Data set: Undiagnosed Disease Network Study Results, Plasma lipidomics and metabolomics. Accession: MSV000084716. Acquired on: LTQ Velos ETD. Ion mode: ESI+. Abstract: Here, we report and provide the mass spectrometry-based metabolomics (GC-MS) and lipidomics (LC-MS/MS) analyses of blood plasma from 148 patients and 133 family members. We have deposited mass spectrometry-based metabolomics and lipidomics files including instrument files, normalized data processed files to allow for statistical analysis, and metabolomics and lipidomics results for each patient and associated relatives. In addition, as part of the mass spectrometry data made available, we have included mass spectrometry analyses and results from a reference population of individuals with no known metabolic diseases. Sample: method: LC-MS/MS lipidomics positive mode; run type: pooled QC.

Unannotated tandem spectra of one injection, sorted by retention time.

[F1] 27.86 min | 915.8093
590.1082 9
592.5825 10
593.6773 15
594.5569 12
601.5367 31
602.5190 48
615.6251 47
616.5269 60
617.6200 32
618.5137 40
630.6235 10
880.7901 12
897.8130 18
898.7798 100

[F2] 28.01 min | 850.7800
549.5780 9
550.6670 12
551.5283 74
552.4966 6
553.5012 5
563.5232 4
575.5580 4
576.6138 13
577.5260 100
578.4940 5
579.4966 7
591.5344 3
605.5573 4
833.7424 9

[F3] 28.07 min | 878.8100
577.5885 44
578.5361 100
579.4417 58
603.5513 20
604.5127 54
605.4578 35
860.7144 10
861.6902 13

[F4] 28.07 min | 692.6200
161.0587 3
369.4146 42
370.3624 100
371.3798 52
559.6113 2
634.4786 2
656.6187 2
674.6420 7
675.5963 29

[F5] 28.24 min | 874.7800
575.4367 83
577.4169 78
601.4489 100
603.4406 10
839.6443 7
857.6530 47

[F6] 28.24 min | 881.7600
577.5536 15
579.5461 8
580.5623 8
581.5504 6
597.5040 15
599.5297 100
600.5081 5
601.5490 11
603.5680 10
606.5679 5
607.5908 4
625.5425 86
626.6076 4
881.7670 96

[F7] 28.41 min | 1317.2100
761.3414 17
823.7820 12
1151.1343 33
1185.0870 14
1188.3667 12
1227.0447 21
1227.7261 16
1281.3966 53
1286.9523 31
1299.0201 100
1299.8041 20
1300.9095 17
1315.7017 21
1317.2128 51

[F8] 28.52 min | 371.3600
135.0625 43
161.0642 41
162.0749 50
190.1103 46
216.1741 49
234.1784 49
243.1492 45
244.1891 100
245.2187 60
258.2445 52
259.2350 48
260.2470 68
274.2432 51
288.2849 57

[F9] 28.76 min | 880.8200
551.4475 6
577.4707 22
578.5027 80
579.4748 100
580.4552 73
581.4531 72
605.4704 21
606.5159 72
607.4789 84
862.8898 2
863.7377 12

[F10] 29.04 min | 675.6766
305.1922 59
306.2143 100
307.2752 29
313.3540 5
369.3128 52
370.3544 8
371.4029 7
411.3410 2
435.4339 3
489.2968 2
619.3059 3
657.8260 7
658.7698 6

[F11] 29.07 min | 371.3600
135.0276 46
161.0544 49
162.0805 50
190.1371 45
216.1623 51
234.1971 45
243.1585 49
244.1779 100
245.2804 60
258.2256 67
259.2013 51
260.2165 67
274.2647 62
288.2531 65

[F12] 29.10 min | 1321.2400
776.6407 12
922.2626 87
1091.1782 29
1177.3112 100
1190.1879 48
1227.7869 18
1261.7743 10
1291.6196 49
1303.1207 96

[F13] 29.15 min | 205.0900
81.0699 5
93.0177 6
95.0612 14
107.0716 12
109.0202 12
111.0984 3
121.0353 9
123.1351 14
134.9919 28
148.9738 100
163.0797 6
163.9850 4
187.0504 2

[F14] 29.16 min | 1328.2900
415.2542 21
527.5126 26
963.8444 30
1046.5352 29
1236.0076 24
1259.2493 38
1262.9559 100
1269.1846 22
1276.0461 53
1281.0806 30
1285.3385 73
1285.9513 74
1291.7908 21
1308.7487 51

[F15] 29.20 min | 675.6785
305.1957 78
306.1886 100
307.2053 40
369.3904 3
370.3830 4
371.3037 4
619.2032 2
657.5254 7
658.5786 3

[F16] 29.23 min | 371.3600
136.0391 44
161.0670 47
162.0987 57
190.1394 49
204.1814 47
216.1658 46
234.2191 55
244.2036 100
245.2434 57
258.2425 51
259.2596 56
260.2553 60
288.2617 62
289.2502 57

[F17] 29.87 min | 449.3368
122.8856 7
361.3361 12
364.1254 16
373.1435 8
375.4254 8
389.3089 49
391.1669 25
408.2135 15
413.2987 17
414.3135 8
431.3495 100
432.3013 30
440.5289 24
449.3336 65

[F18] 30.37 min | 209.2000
100.0913 4
139.1198 12
148.9735 100
166.9631 56
182.1542 13
189.8803 8
190.9942 92
191.8022 4

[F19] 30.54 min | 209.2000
100.0251 3
139.0632 13
148.9247 100
153.0715 2
166.0630 4
167.0006 48
168.0888 2
182.1301 15
190.9801 82

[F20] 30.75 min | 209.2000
100.0982 2
138.9621 15
148.9263 100
166.1636 3
166.9736 48
182.1609 14
191.0085 73

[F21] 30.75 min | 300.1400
114.0882 20
114.9678 8
168.0308 5
200.0095 6
237.2309 9
238.1118 25
240.0605 39
243.2417 15
245.1552 8
258.0487 20
265.2429 59
272.2490 29
282.2313 100
283.2694 23

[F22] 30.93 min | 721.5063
123.0420 59
146.9837 37
195.0970 43
250.8735 36
256.1783 36
357.1465 77
371.1627 100
372.1671 50
469.1931 71
502.4547 35
526.5502 37
550.9784 40
595.3300 59
641.1946 36

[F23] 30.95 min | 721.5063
371.2213 20
585.3312 28
591.3740 17
595.3982 58
636.3084 67
660.7177 20
661.6328 70
663.4628 17
675.5576 28
685.7745 25
686.7328 18
702.6947 29
703.6091 100
704.6245 40

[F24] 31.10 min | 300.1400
156.1623 20
163.1465 8
171.0783 11
184.1335 21
217.7847 16
240.0883 31
242.2086 4
254.1839 20
282.0346 31
283.1297 100

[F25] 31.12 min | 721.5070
184.0746 66
225.8370 35
323.1034 36
333.8804 44
334.2804 39
348.3823 39
357.1479 96
371.1642 100
435.3055 36
464.9704 44
469.1934 61
595.3351 78
650.4053 47
666.9066 35

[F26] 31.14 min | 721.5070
465.2536 22
585.1559 40
595.2454 71
636.1230 90
637.0250 29
643.7347 24
645.3039 24
647.1945 24
661.2210 57
663.4288 30
685.3927 36
702.6241 39
703.5112 100
704.5267 50

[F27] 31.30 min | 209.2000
139.0603 12
148.9706 100
149.8391 3
153.1978 3
166.9534 43
182.1778 10
189.8813 4
191.0088 75

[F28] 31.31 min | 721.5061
95.0704 29
136.0943 37
184.0720 69
197.0756 41
243.3001 34
264.9821 32
371.1638 100
372.1669 58
385.1502 37
399.4583 32
409.3769 33
469.2012 40
595.3369 75
695.0668 36

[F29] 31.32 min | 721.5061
533.2469 33
585.0098 59
585.9871 26
591.2709 32
595.3346 98
597.5452 35
633.4462 30
636.2742 88
661.3775 84
663.2178 37
685.5543 48
702.7639 63
703.4991 100
704.5031 76

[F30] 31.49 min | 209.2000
139.0480 10
148.9352 100
167.0032 51
167.9924 2
182.2159 8
190.9782 92

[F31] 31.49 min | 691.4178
109.1008 8
123.0412 9
205.0674 6
215.0701 5
216.8711 6
301.1409 29
343.1312 31
357.1471 100
371.1629 45
413.2666 45
427.6548 5
522.3987 6
635.2556 6
673.4986 83

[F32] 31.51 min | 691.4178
301.1130 19
413.2465 100
561.3931 2
631.5091 4
633.4564 2
673.5581 15
674.4673 4

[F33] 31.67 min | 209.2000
100.0706 4
139.0236 9
148.9407 100
165.8907 2
166.9730 46
182.1324 13
190.9553 98
192.0356 3

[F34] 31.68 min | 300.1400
120.0825 8
126.0471 4
152.1316 3
178.1298 9
200.0678 11
208.0946 3
209.1618 5
240.1042 14
241.1124 11
243.1783 20
254.1119 13
266.1310 13
282.3024 58
283.2719 100

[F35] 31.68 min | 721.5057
112.0811 34
220.0081 32
343.0598 37
357.1466 80
362.1171 36
371.1630 100
420.3553 40
469.1917 63
501.5391 32
576.6877 34
595.3383 60
611.6698 36
677.3837 35
690.0765 32

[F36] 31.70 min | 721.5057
469.3958 25
585.3081 42
586.2848 21
591.3859 31
595.4235 60
597.4471 28
636.4587 100
661.0714 55
661.7620 50
663.5001 72
685.3149 47
702.8648 64
703.6830 86
704.6295 36

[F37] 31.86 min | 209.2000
100.1389 2
139.0786 13
148.9731 100
151.0490 2
163.1842 2
166.9617 63
190.9888 99
191.8559 2

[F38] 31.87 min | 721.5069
113.9293 37
123.0422 53
184.0737 55
195.0985 43
197.0771 41
333.7885 41
343.0501 42
357.1482 65
371.1634 100
398.7776 37
456.2010 36
469.2013 46
595.3319 61
605.3649 54

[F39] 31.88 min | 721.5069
584.6588 21
585.2902 26
586.0191 29
595.3041 86
597.6340 29
636.2752 100
637.1063 52
657.8890 19
661.3095 78
663.3663 27
686.5292 24
702.5827 24
703.6196 93
704.4755 47

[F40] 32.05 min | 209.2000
139.1321 14
148.9431 100
166.9335 52
182.1711 13
190.9770 100

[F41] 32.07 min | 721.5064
443.2393 38
585.1801 45
591.3524 43
595.3972 94
597.4749 42
636.2731 90
637.1111 47
660.8309 41
661.6793 88
663.6210 70
685.6526 33
702.8615 99
703.6793 100
704.6019 77

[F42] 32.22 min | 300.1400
86.0844 14
126.0573 53
148.9681 8
225.2199 28
226.1955 31
238.1963 91
240.1129 100
254.2438 31
256.0672 33
283.3489 18

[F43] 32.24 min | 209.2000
100.0158 2
139.0705 10
148.9554 100
166.9821 46
182.2248 12
189.9791 5
191.0206 79

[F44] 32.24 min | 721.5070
131.0802 25
161.0153 28
184.0721 33
206.9036 26
255.1233 27
300.8483 25
357.1450 61
371.1623 100
372.1653 45
425.2840 26
469.1946 50
505.4128 28
595.3339 39
661.4585 34

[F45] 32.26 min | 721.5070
585.2538 23
595.3718 54
597.5922 23
636.1694 82
637.2111 33
661.5473 91
662.3807 26
663.4009 48
675.6724 27
685.4478 28
686.4791 26
702.6378 41
703.6336 100
704.6106 50

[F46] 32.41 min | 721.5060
119.1557 25
123.0419 49
124.8470 30
197.0775 54
255.1133 30
257.3188 28
314.9171 33
343.0509 33
357.1491 53
370.2503 39
371.1639 100
469.1986 48
523.9356 44
595.3435 72

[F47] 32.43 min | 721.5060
443.0659 25
585.3160 27
595.3498 88
597.5200 27
607.4688 23
622.4317 28
636.1634 100
637.0893 25
661.4543 80
662.4822 25
663.4872 31
702.6691 29
703.5422 76
704.4715 45

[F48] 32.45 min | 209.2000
100.0413 3
139.0337 11
148.9503 100
152.0525 2
153.1281 3
163.1056 2
167.0809 49
182.1271 11
191.0175 83

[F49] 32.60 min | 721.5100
101.0773 37
103.9100 38
149.0165 49
184.0752 59
209.1045 44
236.9381 37
334.7268 39
357.1464 67
371.1652 100
372.1729 62
493.3479 37
505.8250 44
581.3058 45
590.6843 40

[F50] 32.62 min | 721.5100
443.0710 23
585.0417 27
591.3513 27
595.3585 73
635.7978 34
636.4279 61
637.1545 42
661.4249 79
662.2910 27
663.6016 51
685.6577 37
702.6544 54
703.5198 100
704.3661 40

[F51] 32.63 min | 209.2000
100.0805 5
135.0524 2
139.0853 14
148.9504 100
149.8591 3
153.1606 3
166.9639 56
182.1156 13
191.0017 74

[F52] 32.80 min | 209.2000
100.1267 3
139.0090 11
148.9432 100
166.9515 53
182.1437 12
190.8927 100

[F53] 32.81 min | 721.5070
122.0329 33
181.0844 35
184.0733 58
197.0778 57
256.1354 42
357.1452 86
371.1631 100
372.1683 44
373.1611 42
384.3802 31
469.1986 72
580.7798 30
650.8585 34
698.5757 33

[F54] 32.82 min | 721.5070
585.2440 52
586.1138 25
595.3077 48
597.4447 28
636.2792 52
637.0209 55
647.0042 28
660.8456 29
661.4932 95
663.8622 29
685.3835 30
702.7094 64
703.6101 100
704.5585 59

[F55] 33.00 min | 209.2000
139.0034 10
148.9301 100
151.0548 2
163.0704 4
166.9400 46
168.0116 2
182.1967 7
190.9622 98

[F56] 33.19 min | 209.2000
139.0292 9
148.9493 100
166.9442 49
191.0389 88

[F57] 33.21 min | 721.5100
371.1442 33
485.0774 31
489.2667 30
585.0266 30
586.0004 32
595.3478 74
636.3865 75
647.4555 26
661.3214 87
662.3162 30
663.4115 71
702.7708 84
703.6752 100
704.5573 79

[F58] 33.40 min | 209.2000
100.0692 5
139.1423 13
148.9323 100
149.8478 3
153.1577 3
166.9153 43
182.1457 12
191.0999 83

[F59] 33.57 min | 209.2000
139.0484 14
148.9333 100
153.0793 3
163.0586 2
166.9386 55
182.1672 14
190.9747 88
192.0073 3

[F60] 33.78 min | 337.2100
151.1783 9
165.1387 13
223.0916 9
245.0712 9
263.1711 9
275.2707 9
277.0906 23
279.1342 20
281.0750 20
295.1776 15
301.1834 13
309.2328 12
319.1403 100
320.0843 17

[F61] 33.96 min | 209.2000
100.0554 4
139.0239 8
148.9915 100
166.9663 47
182.2332 12
190.9838 98

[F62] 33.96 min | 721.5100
123.0414 61
123.1180 43
135.9171 48
147.9627 42
255.1211 59
333.2807 49
355.9242 43
357.1474 86
371.1650 100
445.0899 42
469.1984 59
595.3300 73
613.1488 43
666.7460 42

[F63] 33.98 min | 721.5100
442.8239 24
591.5146 28
595.4612 74
636.1992 42
647.5043 24
661.5251 88
663.2884 43
685.5764 37
687.3787 26
692.0597 23
702.7578 52
703.5731 100
704.6439 39
713.3701 24
